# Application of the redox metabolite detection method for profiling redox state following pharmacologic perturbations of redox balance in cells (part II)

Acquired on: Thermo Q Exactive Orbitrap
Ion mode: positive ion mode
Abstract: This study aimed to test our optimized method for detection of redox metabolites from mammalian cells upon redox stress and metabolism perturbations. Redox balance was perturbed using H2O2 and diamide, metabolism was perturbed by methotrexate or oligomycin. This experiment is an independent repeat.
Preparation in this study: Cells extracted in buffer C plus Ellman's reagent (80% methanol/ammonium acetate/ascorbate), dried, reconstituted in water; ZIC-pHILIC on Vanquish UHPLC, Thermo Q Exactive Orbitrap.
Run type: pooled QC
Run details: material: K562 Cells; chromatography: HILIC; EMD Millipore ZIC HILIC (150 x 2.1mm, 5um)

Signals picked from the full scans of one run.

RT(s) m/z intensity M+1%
1105 146.165 7.7e6 -
1125 202.921 2.5e5 -
1127 118.086 2.0e6 -
1127 186.944 3.0e5 -
1129 226.936 2.2e5 15
1129 140.971 2.1e5 -
1131 292.907 2.0e5 -
1138 128.953 1.3e7 -
1138 146.165 1.0e7 -
1138 168.946 1.5e6 -
1140 129.138 1.4e6 -
1142 234.076 7.8e5 8
1142 592.827 3.1e5 -
1144 402.881 4.3e5 -
1144 208.938 3.5e5 -
1144 212.032 3.1e5 -
1144 316.187 2.5e5 -
1147 128.953 1.9e7 1
1147 274.909 3.6e6 -
1147 168.946 2.2e6 -
1147 318.899 5.7e5 -
1147 530.829 3.9e5 -
1147 636.792 3.7e5 -
1147 698.790 2.6e5 -
1147 570.845 2.6e5 -
1149 234.917 4.6e6 -
1149 340.881 2.1e6 5
1149 424.863 5.4e5 -
1149 614.809 3.7e5 -
1149 592.801 3.6e5 -
1149 508.845 3.4e5 -
1149 296.917 3.0e5 -
1149 676.808 2.8e5 -
1149 654.828 2.5e5 -
1149 252.927 2.3e5 -
1151 380.873 1.5e6 4
1151 446.845 1.4e6 6
1151 486.837 8.2e5 -
1151 658.773 4.6e5 8
1151 582.271 2.2e5 -
1151 541.818 2.1e5 -
1153 552.810 9.2e5 8
1153 720.774 2.3e5 -
1153 804.756 2.2e5 -
1153 764.736 2.2e5 -
1153 782.772 2.0e5 -
1153 486.863 1.9e5 -
1164 146.165 9.5e6 -
1166 118.086 1.8e6 -
1168 292.907 2.2e5 -
1168 226.936 2.0e5 -
1171 180.964 2.1e5 -
1175 144.927 1.2e6 -
1177 290.883 2.7e5 -
1179 250.891 4.4e5 -
1179 184.920 2.1e5 -
1181 266.865 3.7e5 -
1181 306.857 2.3e5 -
1184 200.894 2.2e5 -
1184 322.831 2.2e5 -
1186 160.901 2.1e6 -
1186 282.839 4.9e5 -
1186 162.899 2.9e5 -
1190 94.929 3.8e5 -
1190 338.805 2.1e5 -
1195 178.873 6.3e5 -
1197 250.050 9.6e5 -
1197 314.787 3.7e5 -
1199 176.875 3.1e6 1
1199 298.813 6.9e5 -
1199 216.867 3.3e5 -
1199 354.779 2.5e5 -
1199 332.161 2.3e5 21
1203 160.901 1.9e6 2
1217 128.953 5.4e5 -
1223 124.087 3.9e5 -
1225 146.165 6.3e6 -
1227 118.086 1.8e6 -
